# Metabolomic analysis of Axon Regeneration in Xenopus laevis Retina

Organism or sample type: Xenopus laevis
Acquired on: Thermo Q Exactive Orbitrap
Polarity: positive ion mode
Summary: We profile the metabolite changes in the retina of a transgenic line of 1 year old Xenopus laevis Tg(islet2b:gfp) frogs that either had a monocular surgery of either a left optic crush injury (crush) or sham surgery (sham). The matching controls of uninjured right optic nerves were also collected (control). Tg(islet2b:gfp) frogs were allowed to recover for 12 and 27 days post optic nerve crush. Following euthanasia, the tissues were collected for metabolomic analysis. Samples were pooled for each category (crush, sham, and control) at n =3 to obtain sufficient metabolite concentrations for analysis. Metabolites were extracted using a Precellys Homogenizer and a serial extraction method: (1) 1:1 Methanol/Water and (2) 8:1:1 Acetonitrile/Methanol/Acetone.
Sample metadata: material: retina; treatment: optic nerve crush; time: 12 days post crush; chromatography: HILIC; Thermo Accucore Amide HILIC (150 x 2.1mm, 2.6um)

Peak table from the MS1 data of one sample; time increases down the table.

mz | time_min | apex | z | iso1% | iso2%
270.279 | 1.13 | 3.1e5 | - | - | -
401.287 | 1.13 | 3.1e5 | - | - | -
658.509 | 1.13 | 3.1e5 | - | - | -
384.310 | 1.13 | 3.0e5 | - | - | -
477.343 | 1.13 | 3.0e5 | - | - | -
433.284 | 1.13 | 3.0e5 | - | - | -
315.195 | 1.13 | 3.0e5 | - | - | -
277.082 | 1.13 | 3.0e5 | - | - | -
267.210 | 1.13 | 3.0e5 | - | - | -
265.079 | 1.13 | 2.9e5 | - | - | -
342.248 | 1.13 | 2.9e5 | - | - | -
274.143 | 1.13 | 2.9e5 | - | - | -
338.260 | 1.13 | 2.9e5 | - | - | -
795.521 | 1.13 | 2.9e5 | - | - | -
355.124 | 1.13 | 2.9e5 | - | - | -
297.105 | 1.13 | 2.8e5 | - | - | -
511.085 | 1.13 | 2.8e5 | - | - | -
546.399 | 1.13 | 2.8e5 | - | - | -
409.183 | 1.13 | 2.8e5 | - | - | -
316.203 | 1.13 | 2.8e5 | - | - | -
434.312 | 1.13 | 2.7e5 | - | - | -
457.149 | 1.13 | 2.7e5 | - | - | -
644.493 | 1.13 | 2.6e5 | - | - | -
219.056 | 1.13 | 2.6e5 | - | - | -
489.361 | 1.13 | 2.6e5 | - | - | -
371.276 | 1.13 | 2.6e5 | - | - | -
496.420 | 1.13 | 2.5e5 | - | - | -
527.274 | 1.13 | 2.5e5 | - | - | -
281.110 | 1.13 | 2.5e5 | - | - | -
305.174 | 1.13 | 2.5e5 | - | - | -
382.303 | 1.13 | 2.5e5 | - | - | -
363.289 | 1.13 | 2.5e5 | - | - | -
207.112 | 1.13 | 2.5e5 | - | - | -
516.295 | 1.13 | 2.5e5 | - | - | -
355.247 | 1.13 | 2.5e5 | - | - | -
130.086 | 1.13 | 2.4e5 | - | - | -
590.425 | 1.13 | 2.4e5 | - | - | -
493.313 | 1.13 | 2.4e5 | - | - | -
335.132 | 1.13 | 2.4e5 | - | - | -
616.462 | 1.13 | 2.3e5 | - | - | -
410.289 | 1.13 | 2.3e5 | - | - | -
283.190 | 1.13 | 2.3e5 | - | - | -
361.234 | 1.13 | 2.3e5 | - | - | -
540.446 | 1.13 | 2.3e5 | - | - | -
172.169 | 1.13 | 2.3e5 | - | - | -
567.348 | 1.13 | 2.3e5 | - | - | -
352.320 | 1.13 | 2.2e5 | - | - | -
464.279 | 1.13 | 2.2e5 | - | - | -
441.320 | 1.13 | 2.2e5 | - | - | -
210.133 | 1.13 | 2.2e5 | - | - | -
165.048 | 1.13 | 2.2e5 | - | - | -
470.345 | 1.13 | 2.2e5 | - | - | -
365.268 | 1.13 | 2.1e5 | - | - | -
508.327 | 1.13 | 2.1e5 | - | - | -
283.126 | 1.13 | 2.1e5 | - | - | -
313.082 | 1.13 | 2.1e5 | - | - | -
503.354 | 1.13 | 2.0e5 | - | - | -
619.282 | 1.13 | 2.0e5 | - | - | -
678.477 | 1.13 | 2.0e5 | - | - | -
311.096 | 1.13 | 2.0e5 | - | - | -
395.127 | 1.13 | 1.9e5 | - | - | -
163.032 | 1.13 | 1.9e5 | - | - | -
226.128 | 1.13 | 1.9e5 | - | - | -
112.076 | 1.13 | 1.9e5 | - | - | -
368.107 | 1.13 | 1.9e5 | - | - | -
499.352 | 1.13 | 1.8e5 | - | - | -
884.542 | 1.13 | 1.8e5 | - | - | -
189.048 | 1.13 | 1.8e5 | - | - | -
119.086 | 1.13 | 1.8e5 | - | - | -
169.122 | 1.13 | 1.7e5 | - | - | -
211.110 | 1.13 | 1.7e5 | - | - | -
480.273 | 1.13 | 1.7e5 | - | - | -
575.412 | 1.13 | 1.7e5 | - | - | -
317.131 | 1.13 | 1.6e5 | - | - | -
612.368 | 1.13 | 1.6e5 | - | - | -
594.399 | 1.13 | 1.6e5 | - | - | -
846.440 | 1.13 | 1.6e5 | - | - | -
192.123 | 1.13 | 1.5e5 | - | - | -
236.112 | 1.13 | 1.5e5 | - | - | -
366.203 | 1.13 | 1.5e5 | - | - | -
702.535 | 1.13 | 1.5e5 | - | - | -
298.128 | 1.15 | 1.4e6 | 1 | 13 | 42
210.087 | 1.15 | 3.1e5 | - | - | -
458.144 | 1.15 | 2.9e5 | - | - | -
420.331 | 1.15 | 2.3e5 | - | - | -
688.519 | 1.16 | 9.2e4 | - | - | -
174.102 | 1.18 | 9.3e4 | - | - | -
569.459 | 1.22 | 1.7e5 | - | - | -
440.184 | 1.23 | 1.3e5 | - | - | -
328.232 | 1.29 | 7.3e5 | - | - | -
372.258 | 1.29 | 2.4e5 | - | - | -
211.110 | 1.29 | 1.3e5 | - | - | -
425.336 | 1.29 | 9.4e4 | - | - | -
224.185 | 1.30 | 2.4e5 | - | - | -
164.040 | 1.30 | 2.2e5 | - | - | -
402.169 | 1.30 | 1.1e5 | - | - | -
351.329 | 1.30 | 1.0e5 | - | - | -
540.425 | 1.32 | 1.3e6 | 1 | 35 | -
79.990 | 1.32 | 6.4e5 | - | - | -
444.331 | 1.32 | 5.9e5 | - | - | -
568.456 | 1.32 | 4.7e5 | - | - | -
314.217 | 1.32 | 4.6e5 | - | - | -
243.155 | 1.32 | 4.5e5 | - | - | -
270.190 | 1.32 | 3.7e5 | - | - | -
476.183 | 1.32 | 2.9e5 | - | - | -
320.294 | 1.32 | 2.1e5 | - | - | -
278.080 | 1.32 | 2.0e5 | - | - | -
511.084 | 1.32 | 1.9e5 | - | - | -
338.260 | 1.32 | 1.7e5 | - | - | -
713.420 | 1.32 | 1.7e5 | - | - | -
280.190 | 1.32 | 1.1e5 | - | - | -
126.091 | 1.32 | 9.4e4 | - | - | -
263.088 | 1.34 | 1.4e6 | 1 | 22 | -
217.104 | 1.34 | 1.4e6 | 1 | 9 | -
305.303 | 1.34 | 1.2e6 | 1 | 12 | -
305.156 | 1.34 | 1.1e6 | - | - | -
557.178 | 1.34 | 1.1e6 | - | - | -
240.180 | 1.34 | 1.0e6 | 1 | 14 | -
239.148 | 1.34 | 9.7e5 | 1 | 12 | -
337.146 | 1.34 | 9.5e5 | 1 | 21 | -
282.315 | 1.34 | 8.3e5 | - | - | -
353.145 | 1.34 | 8.2e5 | 1 | 38 | -
342.101 | 1.34 | 7.3e5 | - | - | -
314.305 | 1.34 | 6.6e5 | - | - | -
346.310 | 1.34 | 6.6e5 | 1 | 22 | -
88.113 | 1.34 | 6.4e5 | - | - | -
299.305 | 1.34 | 6.4e5 | - | - | -
277.113 | 1.34 | 5.9e5 | - | - | -
132.102 | 1.34 | 5.9e5 | - | - | -
320.289 | 1.34 | 5.3e5 | - | - | -
233.201 | 1.34 | 5.0e5 | - | - | -
301.075 | 1.34 | 4.8e5 | - | - | -
278.067 | 1.34 | 4.4e5 | - | - | -
281.100 | 1.34 | 4.4e5 | - | - | -
387.086 | 1.34 | 4.3e5 | - | - | -
349.182 | 1.34 | 4.3e5 | - | - | -
277.104 | 1.34 | 4.1e5 | - | - | -
312.289 | 1.34 | 3.8e5 | - | - | -
318.279 | 1.34 | 3.8e5 | - | - | -
348.325 | 1.34 | 3.4e5 | - | - | -
270.279 | 1.34 | 3.2e5 | - | - | -
495.090 | 1.34 | 3.1e5 | - | - | -
321.130 | 1.34 | 3.1e5 | - | - | -
158.154 | 1.34 | 2.9e5 | - | - | -
197.094 | 1.34 | 2.7e5 | - | - | -
361.365 | 1.34 | 2.7e5 | - | - | -
393.209 | 1.34 | 2.5e5 | - | - | -
365.156 | 1.34 | 2.3e5 | - | - | -
634.451 | 1.34 | 2.1e5 | - | - | -
155.154 | 1.34 | 2.0e5 | - | - | -
611.374 | 1.34 | 2.0e5 | - | - | -
228.232 | 1.34 | 2.0e5 | - | - | -
233.078 | 1.34 | 1.8e5 | - | - | -
612.367 | 1.34 | 1.7e5 | - | - | -
176.091 | 1.34 | 1.7e5 | - | - | -
358.243 | 1.34 | 1.5e5 | - | - | -
316.320 | 1.34 | 1.4e5 | - | - | -
199.094 | 1.34 | 1.4e5 | - | - | -
347.130 | 1.34 | 1.4e5 | - | - | -
239.124 | 1.34 | 1.2e5 | - | - | -
164.082 | 1.34 | 1.2e5 | - | - | -
71.082 | 1.34 | 1.2e5 | - | - | -
665.465 | 1.34 | 1.1e5 | - | - | -
299.269 | 1.34 | 1.1e5 | - | - | -
272.277 | 1.34 | 1.1e5 | - | - | -
165.078 | 1.34 | 1.0e5 | - | - | -
474.268 | 1.34 | 9.4e4 | - | - | -
114.066 | 1.36 | 1.0e5 | - | - | -
138.066 | 1.37 | 1.3e6 | 1 | 7 | -
72.081 | 1.37 | 5.0e5 | - | - | -
84.081 | 1.37 | 2.5e5 | - | - | -
88.113 | 1.42 | 4.2e5 | - | - | -
254.159 | 1.42 | 1.0e5 | - | - | -
458.144 | 1.44 | 2.4e5 | - | - | -
83.053 | 1.44 | 2.0e5 | - | - | -
220.090 | 1.46 | 7.1e5 | 1 | 12 | -
144.982 | 1.46 | 5.0e5 | - | - | -
327.073 | 1.46 | 2.5e5 | - | - | -
390.240 | 1.46 | 1.7e5 | - | - | -
558.899 | 1.48 | 1.1e5 | - | - | -
200.996 | 1.48 | 9.7e4 | - | - | -
263.088 | 1.49 | 1.3e6 | - | - | -
282.315 | 1.49 | 9.3e5 | 1 | 24 | -
349.182 | 1.49 | 7.7e5 | - | - | -
277.113 | 1.49 | 5.4e5 | - | - | -
462.349 | 1.49 | 5.4e5 | - | - | -
132.102 | 1.49 | 5.1e5 | - | - | -
393.209 | 1.49 | 4.1e5 | - | - | -
321.130 | 1.49 | 3.9e5 | - | - | -
312.289 | 1.49 | 3.8e5 | - | - | -
284.323 | 1.49 | 3.8e5 | - | - | -
365.157 | 1.49 | 3.8e5 | - | - | -
537.878 | 1.49 | 3.8e5 | - | - | -
301.075 | 1.49 | 3.7e5 | - | - | -
468.440 | 1.49 | 3.7e5 | 1 | 34 | -
398.240 | 1.49 | 3.4e5 | - | - | -
279.084 | 1.49 | 3.3e5 | - | - | -
409.183 | 1.49 | 3.0e5 | - | - | -
284.324 | 1.49 | 3.0e5 | - | - | -
296.294 | 1.49 | 2.9e5 | - | - | -
